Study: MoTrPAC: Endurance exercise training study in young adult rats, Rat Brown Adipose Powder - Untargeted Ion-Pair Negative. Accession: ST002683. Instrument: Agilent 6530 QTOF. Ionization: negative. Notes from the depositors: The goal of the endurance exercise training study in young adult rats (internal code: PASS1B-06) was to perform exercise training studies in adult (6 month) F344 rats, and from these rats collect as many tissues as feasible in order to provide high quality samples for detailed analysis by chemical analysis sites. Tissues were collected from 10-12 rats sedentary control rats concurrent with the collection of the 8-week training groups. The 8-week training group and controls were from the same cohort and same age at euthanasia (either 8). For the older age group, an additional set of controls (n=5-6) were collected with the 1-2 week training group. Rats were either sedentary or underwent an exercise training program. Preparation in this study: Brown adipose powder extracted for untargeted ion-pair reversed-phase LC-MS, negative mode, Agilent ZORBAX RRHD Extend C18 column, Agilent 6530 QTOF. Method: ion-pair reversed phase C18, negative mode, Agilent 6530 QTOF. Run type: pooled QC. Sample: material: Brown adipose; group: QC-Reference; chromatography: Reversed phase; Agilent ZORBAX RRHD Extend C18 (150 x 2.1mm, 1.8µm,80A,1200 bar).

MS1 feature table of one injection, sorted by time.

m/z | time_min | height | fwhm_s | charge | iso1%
210.929 | 7.05 | 2.4e3 | 14 | - | -
514.982 | 7.05 | 2.2e3 | 10 | - | -
458.928 | 7.05 | 2.1e3 | 8 | - | -
350.111 | 7.05 | 1.9e3 | 5 | - | -
456.935 | 7.05 | 1.9e3 | 8 | - | -
589.980 | 7.05 | 1.8e3 | 16 | - | -
482.980 | 7.07 | 4.7e3 | 8 | - | -
628.991 | 7.07 | 3.2e3 | 32 | - | -
408.983 | 7.07 | 3.1e3 | 15 | - | -
364.962 | 7.07 | 2.4e3 | 26 | - | -
378.908 | 7.07 | 2.3e3 | 34 | - | -
236.948 | 7.07 | 2.2e3 | 19 | - | -
519.931 | 7.07 | 2.1e3 | 11 | - | -
525.949 | 7.07 | 1.9e3 | 13 | - | -
549.024 | 7.07 | 1.8e3 | 9 | - | -
540.970 | 7.08 | 4.3e3 | 16 | - | -
700.925 | 7.08 | 2.0e3 | 4 | - | -
618.916 | 7.08 | 1.9e3 | 11 | - | -
593.020 | 7.08 | 1.8e3 | 8 | - | -
418.962 | 7.08 | 1.8e3 | 11 | - | -
192.960 | 7.08 | 1.8e3 | 26 | - | -
358.948 | 7.10 | 4.6e3 | 19 | - | -
282.958 | 7.10 | 4.3e3 | 15 | - | -
458.963 | 7.10 | 3.2e3 | 8 | - | -
310.203 | 7.10 | 3.1e3 | 27 | - | -
370.935 | 7.10 | 3.1e3 | 9 | - | -
500.961 | 7.10 | 2.0e3 | 16 | - | -
476.141 | 7.10 | 2.0e3 | 18 | - | -
326.984 | 7.10 | 1.9e3 | 20 | - | -
229.012 | 7.12 | 3.6e3 | 16 | - | -
476.956 | 7.12 | 2.8e3 | 31 | - | -
490.989 | 7.12 | 2.8e3 | 24 | - | -
311.015 | 7.12 | 2.7e3 | 14 | - | -
242.965 | 7.12 | 2.5e3 | 14 | - | -
574.946 | 7.12 | 2.4e3 | 9 | - | -
483.963 | 7.12 | 2.4e3 | 13 | - | -
402.977 | 7.12 | 2.2e3 | 24 | - | -
458.972 | 7.12 | 2.2e3 | 16 | - | -
572.992 | 7.12 | 2.1e3 | 7 | - | -
416.932 | 7.12 | 1.8e3 | 13 | - | -
516.956 | 7.13 | 6.8e3 | 52 | - | -
518.951 | 7.13 | 4.6e3 | 15 | - | -
464.989 | 7.13 | 3.4e3 | 40 | - | -
436.950 | 7.13 | 3.3e3 | 23 | - | -
600.955 | 7.13 | 3.2e3 | 8 | - | -
458.924 | 7.13 | 2.9e3 | 10 | - | -
296.901 | 7.13 | 2.7e3 | 15 | - | -
376.926 | 7.13 | 2.7e3 | 14 | - | -
352.948 | 7.13 | 2.5e3 | 20 | - | -
664.964 | 7.13 | 2.3e3 | 15 | - | -
722.945 | 7.13 | 2.2e3 | 19 | - | -
219.006 | 7.13 | 2.0e3 | 18 | - | -
410.936 | 7.13 | 1.8e3 | 14 | - | -
438.978 | 7.15 | 2.5e3 | 15 | - | -
497.003 | 7.15 | 2.4e3 | 8 | - | -
374.930 | 7.15 | 2.4e3 | 29 | - | -
238.970 | 7.15 | 2.3e3 | 21 | - | -
606.972 | 7.15 | 2.2e3 | 10 | - | -
306.025 | 7.15 | 1.8e3 | 12 | - | -
334.978 | 7.17 | 4.2e3 | 26 | - | -
358.954 | 7.17 | 4.1e3 | 20 | - | -
300.009 | 7.17 | 3.5e3 | 38 | - | -
215.025 | 7.17 | 2.7e3 | 5 | - | -
394.960 | 7.17 | 2.5e3 | 39 | - | -
620.999 | 7.17 | 1.8e3 | 27 | - | -
318.978 | 7.18 | 3.9e3 | 7 | - | -
820.093 | 7.20 | 3.1e3 | 8 | - | -
800.026 | 7.20 | 2.7e3 | 6 | - | -
816.033 | 7.20 | 1.9e3 | 7 | - | -
576.938 | 7.20 | 1.9e3 | 9 | - | -
576.031 | 7.22 | 6.9e3 | 7 | 1 | 23
601.078 | 7.22 | 6.6e3 | 5 | 2 | 46
802.032 | 7.22 | 5.5e3 | 8 | - | -
638.022 | 7.22 | 5.4e3 | 7 | 1 | 27
1012.630 | 7.22 | 4.1e3 | 5 | 2 | 88
1023.622 | 7.22 | 3.9e3 | 5 | 2 | 70
468.130 | 7.22 | 3.7e3 | 5 | - | -
932.631 | 7.22 | 3.4e3 | 4 | 2 | 74
559.027 | 7.22 | 3.2e3 | 6 | - | -
766.084 | 7.22 | 3.0e3 | 6 | - | -
1044.618 | 7.22 | 2.9e3 | 6 | 1 | 53
1034.616 | 7.22 | 2.8e3 | 4 | - | -
603.046 | 7.22 | 2.8e3 | 7 | - | -
892.121 | 7.22 | 2.8e3 | 5 | - | -
778.037 | 7.22 | 2.8e3 | 7 | - | -
965.604 | 7.22 | 2.6e3 | 5 | - | -
1064.623 | 7.22 | 2.6e3 | 4 | 2 | 87
1026.629 | 7.22 | 2.6e3 | 6 | 2 | 76
962.598 | 7.22 | 2.5e3 | 5 | 2 | 82
804.048 | 7.22 | 2.3e3 | 8 | - | -
681.075 | 7.22 | 2.3e3 | 5 | - | -
718.021 | 7.22 | 2.1e3 | 7 | - | -
834.115 | 7.22 | 2.1e3 | 6 | - | -
619.995 | 7.22 | 2.0e3 | 7 | - | -
902.093 | 7.22 | 2.0e3 | 7 | - | -
973.592 | 7.22 | 2.0e3 | 4 | - | -
121.945 | 7.22 | 2.0e3 | 19 | - | -
657.991 | 7.22 | 2.0e3 | 7 | - | -
808.042 | 7.22 | 1.9e3 | 7 | - | -
328.936 | 7.22 | 1.8e3 | 6 | - | -
963.151 | 7.22 | 1.8e3 | 4 | - | -
119.947 | 7.23 | 6.7e3 | 22 | - | -
954.614 | 7.23 | 5.6e3 | 6 | 2 | 78
782.059 | 7.23 | 4.5e3 | 8 | - | -
673.093 | 7.23 | 3.6e3 | 6 | 2 | 80
842.073 | 7.23 | 3.2e3 | 8 | - | -
826.107 | 7.23 | 3.1e3 | 7 | - | -
655.994 | 7.23 | 2.8e3 | 7 | - | -
730.088 | 7.23 | 2.7e3 | 6 | - | -
884.040 | 7.23 | 2.1e3 | 6 | - | -
924.074 | 7.23 | 2.0e3 | 7 | - | -
803.024 | 7.25 | 2.7e3 | 9 | - | -
982.013 | 7.25 | 2.0e3 | 18 | - | -
510.938 | 7.27 | 2.1e3 | 28 | - | -
412.930 | 7.27 | 2.0e3 | 29 | - | -
474.968 | 7.28 | 6.4e3 | 53 | - | -
258.992 | 7.28 | 4.1e3 | 25 | - | -
600.950 | 7.28 | 2.9e3 | 32 | - | -
582.960 | 7.28 | 2.2e3 | 12 | - | -
640.947 | 7.28 | 2.2e3 | 19 | - | -
492.945 | 7.28 | 1.9e3 | 7 | - | -
173.014 | 7.30 | 3.1e3 | 52 | - | -
494.937 | 7.30 | 2.5e3 | 15 | - | -
483.970 | 7.30 | 2.1e3 | 6 | - | -
179.963 | 7.30 | 2.0e3 | 12 | - | -
507.976 | 7.32 | 4.3e3 | 13 | - | -
383.985 | 7.33 | 5.5e3 | 14 | - | -
222.954 | 7.33 | 4.9e3 | 6 | - | -
343.970 | 7.33 | 4.5e3 | 12 | - | -
386.960 | 7.33 | 1.8e3 | 7 | - | -
465.987 | 7.35 | 3.1e3 | 15 | - | -
401.962 | 7.35 | 2.9e3 | 13 | - | -
225.927 | 7.35 | 2.6e3 | 5 | - | -
407.021 | 7.35 | 2.1e3 | 9 | - | -
437.928 | 7.35 | 2.0e3 | 10 | - | -
477.944 | 7.35 | 2.0e3 | 8 | - | -
322.045 | 7.37 | 7.4e3 | 8 | - | -
425.973 | 7.37 | 5.7e3 | 13 | - | -
237.951 | 7.37 | 4.0e3 | 13 | - | -
319.956 | 7.37 | 3.1e3 | 16 | - | -
390.001 | 7.37 | 3.0e3 | 15 | - | -
519.934 | 7.37 | 2.6e3 | 10 | - | -
419.955 | 7.37 | 2.3e3 | 29 | - | -
225.996 | 7.37 | 2.2e3 | 10 | - | -
472.003 | 7.37 | 2.0e3 | 19 | - | -
428.948 | 7.37 | 1.8e3 | 13 | - | -
301.982 | 7.38 | 5.5e3 | 14 | - | -
501.958 | 7.38 | 2.8e3 | 13 | - | -
401.954 | 7.38 | 2.4e3 | 10 | - | -
443.949 | 7.38 | 2.1e3 | 10 | - | -
404.045 | 7.38 | 2.1e3 | 7 | - | -
601.941 | 7.38 | 2.0e3 | 8 | - | -
556.971 | 7.40 | 4.2e3 | 56 | 1 | 32
476.966 | 7.40 | 3.6e3 | 11 | - | -
144.046 | 7.40 | 2.5e3 | 6 | - | -
426.027 | 7.40 | 2.1e3 | 13 | - | -
589.979 | 7.40 | 2.0e3 | 13 | - | -
215.922 | 7.41 | 4.1e3 | 16 | - | -
438.976 | 7.41 | 2.7e3 | 13 | - | -
370.931 | 7.41 | 2.3e3 | 30 | - | -
237.973 | 7.41 | 2.0e3 | 10 | - | -
443.942 | 7.41 | 1.8e3 | 16 | - | -
456.995 | 7.43 | 5.5e3 | 53 | - | -
546.988 | 7.43 | 4.2e3 | 8 | 1 | 36
296.902 | 7.43 | 2.5e3 | 11 | - | -
592.942 | 7.43 | 2.2e3 | 15 | - | -
306.026 | 7.43 | 1.9e3 | 10 | - | -
588.006 | 7.43 | 1.8e3 | 17 | - | -
318.975 | 7.45 | 4.9e3 | 54 | - | -
562.985 | 7.45 | 4.4e3 | 8 | - | -
218.007 | 7.45 | 4.4e3 | 37 | - | -
622.973 | 7.45 | 4.3e3 | 27 | 1 | 38
382.013 | 7.45 | 3.8e3 | 52 | - | -
558.959 | 7.45 | 2.7e3 | 35 | - | -
436.948 | 7.45 | 2.7e3 | 9 | - | -
133.925 | 7.45 | 2.6e3 | 10 | - | -
704.975 | 7.45 | 2.1e3 | 8 | - | -
366.997 | 7.45 | 2.1e3 | 14 | - | -
618.920 | 7.45 | 2.0e3 | 13 | - | -
446.962 | 7.45 | 1.8e3 | 8 | - | -
400.980 | 7.46 | 6.1e3 | 51 | - | -
434.952 | 7.46 | 5.3e3 | 54 | - | -
680.962 | 7.46 | 3.5e3 | 33 | - | -
638.970 | 7.46 | 2.4e3 | 7 | - | -
534.919 | 7.46 | 2.3e3 | 11 | - | -
510.944 | 7.46 | 2.2e3 | 15 | - | -
502.955 | 7.46 | 2.1e3 | 5 | - | -
494.928 | 7.46 | 2.0e3 | 7 | - | -
658.944 | 7.46 | 2.0e3 | 18 | - | -
608.974 | 7.46 | 1.8e3 | 24 | - | -
450.992 | 7.48 | 3.0e3 | 13 | - | -
526.977 | 7.50 | 3.1e3 | 10 | - | -
490.998 | 7.50 | 2.8e3 | 9 | - | -
444.976 | 7.50 | 2.8e3 | 7 | - | -
630.991 | 7.50 | 2.5e3 | 7 | - | -
394.962 | 7.50 | 2.3e3 | 24 | - | -
520.957 | 7.50 | 2.2e3 | 7 | - | -
666.960 | 7.50 | 1.9e3 | 11 | - | -
113.023 | 7.51 | 7.7e3 | 7 | - | -
342.997 | 7.51 | 6.7e3 | 7 | - | -
466.988 | 7.51 | 6.3e3 | 9 | - | -
271.012 | 7.51 | 5.2e3 | 6 | - | -
524.974 | 7.51 | 4.2e3 | 24 | - | -
606.975 | 7.51 | 3.6e3 | 21 | - | -
427.975 | 7.51 | 2.3e3 | 6 | - | -
195.025 | 7.51 | 2.1e3 | 7 | - | -
642.948 | 7.51 | 2.0e3 | 15 | - | -
570.961 | 7.51 | 1.9e3 | 4 | - | -
103.005 | 7.53 | 7.7e3 | 6 | - | -
425.001 | 7.53 | 7.4e3 | 8 | - | -
431.016 | 7.53 | 5.6e3 | 7 | - | -
185.007 | 7.53 | 5.3e3 | 6 | - | -
548.992 | 7.53 | 4.6e3 | 8 | - | -
507.003 | 7.53 | 4.4e3 | 5 | - | -
384.988 | 7.53 | 4.1e3 | 8 | - | -
115.998 | 7.53 | 3.9e3 | 6 | - | -
437.000 | 7.53 | 3.9e3 | 6 | - | -
157.013 | 7.53 | 3.7e3 | 4 | - | -
1051.946 | 7.53 | 3.6e3 | 55 | - | -
464.994 | 7.53 | 3.6e3 | 17 | - | -
85.028 | 7.53 | 3.6e3 | 4 | - | -
370.991 | 7.53 | 3.3e3 | 5 | - | -
377.000 | 7.53 | 3.2e3 | 6 | - | -
339.003 | 7.53 | 3.2e3 | 4 | - | -
444.970 | 7.53 | 3.0e3 | 14 | - | -
486.968 | 7.53 | 2.8e3 | 14 | - | -
421.001 | 7.53 | 2.8e3 | 18 | - | -
75.010 | 7.53 | 2.7e3 | 5 | - | -
206.982 | 7.53 | 2.7e3 | 4 | - | -
267.009 | 7.53 | 2.4e3 | 5 | - | -
288.986 | 7.53 | 2.3e3 | 5 | - | -
488.958 | 7.53 | 2.2e3 | 11 | - | -
161.013 | 7.53 | 2.1e3 | 5 | - | -
160.963 | 7.53 | 1.8e3 | 6 | - | -
190.993 | 7.53 | 1.8e3 | 13 | - | -
355.005 | 7.55 | 7.2e3 | 6 | - | -
349.013 | 7.55 | 5.5e3 | 9 | - | -
244.999 | 7.55 | 4.6e3 | 8 | - | -
476.103 | 7.55 | 4.3e3 | 4 | - | -
360.973 | 7.55 | 3.6e3 | 10 | - | -
540.987 | 7.55 | 3.3e3 | 4 | - | -
452.990 | 7.55 | 3.0e3 | 6 | - | -
532.994 | 7.55 | 2.9e3 | 12 | - | -
213.003 | 7.55 | 2.8e3 | 5 | - | -
439.979 | 7.55 | 2.6e3 | 7 | - | -
560.955 | 7.55 | 2.3e3 | 9 | - | -
83.012 | 7.55 | 2.0e3 | 5 | - | -
311.016 | 7.56 | 6.7e3 | 7 | - | -
432.114 | 7.56 | 5.1e3 | 8 | - | -
313.991 | 7.56 | 5.1e3 | 7 | - | -
169.013 | 7.56 | 4.4e3 | 13 | - | -
442.973 | 7.56 | 4.0e3 | 23 | - | -
171.988 | 7.56 | 3.6e3 | 13 | - | -
435.088 | 7.56 | 3.2e3 | 8 | - | -
78.960 | 7.56 | 3.0e3 | 12 | - | -
368.990 | 7.56 | 3.0e3 | 12 | - | -
513.016 | 7.56 | 2.7e3 | 5 | - | -
320.093 | 7.56 | 2.5e3 | 4 | - | -
492.955 | 7.56 | 1.9e3 | 14 | - | -
368.931 | 7.58 | 2.8e3 | 10 | - | -
514.121 | 7.58 | 2.0e3 | 20 | - | -
277.028 | 7.58 | 1.9e3 | 27 | - | -
490.990 | 7.60 | 4.9e3 | 13 | - | -
415.004 | 7.60 | 4.4e3 | 13 | - | -
566.978 | 7.60 | 2.2e3 | 16 | - | -
654.993 | 7.60 | 2.0e3 | 7 | - | -
508.965 | 7.60 | 1.9e3 | 7 | - | -
382.947 | 7.60 | 1.8e3 | 7 | - | -
417.983 | 7.60 | 1.8e3 | 4 | - | -
497.004 | 7.61 | 3.8e3 | 10 | - | -
572.989 | 7.61 | 3.4e3 | 12 | - | -
408.987 | 7.61 | 3.4e3 | 12 | - | -
142.021 | 7.61 | 3.1e3 | 6 | - | -
119.036 | 7.61 | 2.4e3 | 27 | - | -
574.958 | 7.61 | 2.3e3 | 6 | - | -
475.124 | 7.61 | 2.1e3 | 19 | - | -
448.997 | 7.61 | 2.1e3 | 29 | - | -
582.965 | 7.61 | 2.1e3 | 15 | - | -
236.949 | 7.61 | 2.0e3 | 9 | - | -
519.935 | 7.61 | 1.8e3 | 19 | - | -
580.987 | 7.63 | 6.7e3 | 35 | 1 | 26
545.014 | 7.63 | 4.5e3 | 30 | - | -
518.951 | 7.63 | 3.3e3 | 11 | - | -
539.000 | 7.63 | 3.0e3 | 36 | - | -
254.966 | 7.63 | 2.5e3 | 14 | - | -
501.959 | 7.63 | 2.4e3 | 19 | - | -
256.996 | 7.63 | 2.0e3 | 8 | - | -
263.012 | 7.63 | 2.0e3 | 12 | - | -
296.901 | 7.63 | 1.9e3 | 12 | - | -
390.144 | 7.65 | 4.5e3 | 18 | - | -
185.044 | 7.65 | 3.3e3 | 12 | - | -
465.989 | 7.65 | 3.0e3 | 10 | - | -
600.958 | 7.65 | 2.9e3 | 19 | - | -
103.041 | 7.65 | 2.3e3 | 19 | - | -
325.014 | 7.65 | 2.2e3 | 10 | - | -
376.923 | 7.65 | 2.0e3 | 20 | - | -
455.177 | 7.65 | 1.9e3 | 11 | - | -
547.991 | 7.65 | 1.9e3 | 17 | - | -
302.993 | 7.65 | 1.9e3 | 14 | - | -
450.927 | 7.65 | 1.8e3 | 6 | - | -
482.985 | 7.66 | 5.5e3 | 35 | - | -
99.927 | 7.66 | 4.8e3 | 27 | - | -
343.032 | 7.66 | 3.3e3 | 25 | - | -
215.922 | 7.66 | 3.2e3 | 15 | - | -
424.000 | 7.66 | 3.1e3 | 19 | - | -
704.974 | 7.66 | 2.4e3 | 14 | - | -
359.029 | 7.66 | 2.2e3 | 30 | - | -
402.980 | 7.66 | 2.2e3 | 6 | - | -
534.923 | 7.66 | 2.0e3 | 14 | - | -
564.976 | 7.66 | 2.0e3 | 9 | - | -
297.188 | 7.66 | 1.9e3 | 13 | - | -
511.018 | 7.68 | 4.7e3 | 14 | - | -
261.030 | 7.68 | 3.4e3 | 14 | - | -
299.160 | 7.68 | 3.2e3 | 18 | - | -
669.005 | 7.68 | 2.7e3 | 16 | - | -
277.182 | 7.68 | 2.6e3 | 26 | - | -
476.140 | 7.68 | 2.5e3 | 24 | - | -
341.998 | 7.68 | 2.3e3 | 10 | - | -
338.999 | 7.68 | 2.1e3 | 11 | - | -
592.942 | 7.68 | 2.0e3 | 14 | - | -
474.145 | 7.68 | 1.9e3 | 14 | - | -
698.935 | 7.68 | 1.8e3 | 7 | - | -
469.029 | 7.70 | 6.9e3 | 16 | - | -
522.971 | 7.70 | 5.5e3 | 14 | - | -
378.188 | 7.70 | 4.8e3 | 13 | - | -
540.971 | 7.70 | 4.3e3 | 13 | - | -
536.177 | 7.70 | 3.8e3 | 12 | - | -
662.988 | 7.70 | 3.4e3 | 14 | - | -
467.016 | 7.70 | 3.3e3 | 10 | - | -
640.945 | 7.70 | 2.7e3 | 5 | - | -
458.958 | 7.70 | 2.4e3 | 8 | - | -
425.036 | 7.70 | 2.4e3 | 11 | - | -
472.002 | 7.70 | 2.1e3 | 11 | - | -
510.942 | 7.70 | 2.1e3 | 6 | - | -
500.963 | 7.70 | 2.1e3 | 7 | - | -
551.030 | 7.70 | 2.0e3 | 28 | - | -
686.970 | 7.70 | 1.8e3 | 26 | - | -
320.970 | 7.70 | 1.8e3 | 11 | - | -
454.174 | 7.71 | 6.7e3 | 13 | - | -
176.989 | 7.71 | 6.0e3 | 15 | - | -
598.959 | 7.71 | 5.7e3 | 34 | - | -
546.992 | 7.71 | 4.1e3 | 12 | - | -
429.015 | 7.71 | 4.1e3 | 15 | - | -
562.984 | 7.71 | 4.0e3 | 15 | - | -
382.991 | 7.71 | 3.6e3 | 10 | - | -
472.147 | 7.71 | 3.3e3 | 13 | - | -
460.191 | 7.71 | 3.0e3 | 14 | - | -
128.950 | 7.71 | 2.8e3 | 24 | - | -
174.993 | 7.71 | 2.6e3 | 17 | - | -
484.974 | 7.71 | 2.5e3 | 23 | - | -
499.986 | 7.71 | 2.5e3 | 26 | - | -
664.965 | 7.71 | 2.4e3 | 14 | 1 | 49
722.947 | 7.71 | 2.3e3 | 13 | - | -
374.932 | 7.71 | 2.2e3 | 23 | - | -
644.976 | 7.71 | 2.1e3 | 8 | - | -
638.969 | 7.71 | 2.0e3 | 12 | - | -
100.935 | 7.73 | 6.7e3 | 27 | - | -
347.012 | 7.73 | 6.2e3 | 13 | - | -
628.991 | 7.73 | 3.8e3 | 15 | 1 | 34
392.140 | 7.73 | 2.4e3 | 21 | - | -
578.166 | 7.73 | 2.4e3 | 13 | - | -
457.150 | 7.73 | 2.3e3 | 16 | - | -
494.933 | 7.73 | 2.2e3 | 9 | - | -
593.020 | 7.73 | 2.2e3 | 14 | - | -
710.993 | 7.73 | 2.0e3 | 12 | - | -
372.172 | 7.75 | 7.0e3 | 15 | - | -
223.021 | 7.75 | 5.7e3 | 16 | - | -
188.018 | 7.75 | 3.1e3 | 8 | - | -
116.973 | 7.75 | 2.9e3 | 26 | - | -
476.963 | 7.75 | 2.8e3 | 11 | - | -
419.955 | 7.75 | 2.2e3 | 16 | - | -
627.013 | 7.75 | 2.2e3 | 14 | - | -
554.148 | 7.75 | 2.0e3 | 21 | - | -
431.052 | 7.75 | 2.0e3 | 11 | - | -
588.004 | 7.75 | 2.0e3 | 9 | - | -
384.998 | 7.75 | 1.9e3 | 7 | - | -
349.985 | 7.75 | 1.8e3 | 15 | - | -
507.976 | 7.76 | 4.4e3 | 16 | - | -
390.001 | 7.76 | 4.1e3 | 18 | - | -
604.978 | 7.76 | 2.6e3 | 4 | - | -
201.907 | 7.76 | 2.2e3 | 24 | - | -
485.961 | 7.76 | 1.9e3 | 7 | - | -
525.951 | 7.76 | 1.8e3 | 12 | - | -
425.973 | 7.78 | 6.2e3 | 18 | - | -
589.979 | 7.78 | 3.2e3 | 14 | - | -
401.959 | 7.78 | 2.7e3 | 10 | - | -
375.146 | 7.78 | 2.3e3 | 16 | - | -
201.026 | 7.78 | 2.0e3 | 30 | - | -
549.963 | 7.78 | 1.9e3 | 13 | - | -
443.945 | 7.78 | 1.8e3 | 22 | - | -
261.967 | 7.78 | 1.8e3 | 12 | - | -
301.982 | 7.80 | 4.6e3 | 35 | - | -
483.962 | 7.80 | 3.0e3 | 8 | - | -
476.968 | 7.80 | 2.0e3 | 4 | - | -
179.965 | 7.80 | 2.0e3 | 13 | - | -
383.984 | 7.81 | 4.5e3 | 36 | - | -
343.971 | 7.81 | 4.4e3 | 17 | - | -
465.986 | 7.81 | 3.7e3 | 10 | - | -
237.953 | 7.81 | 3.4e3 | 8 | - | -
239.947 | 7.81 | 1.9e3 | 21 | - | -
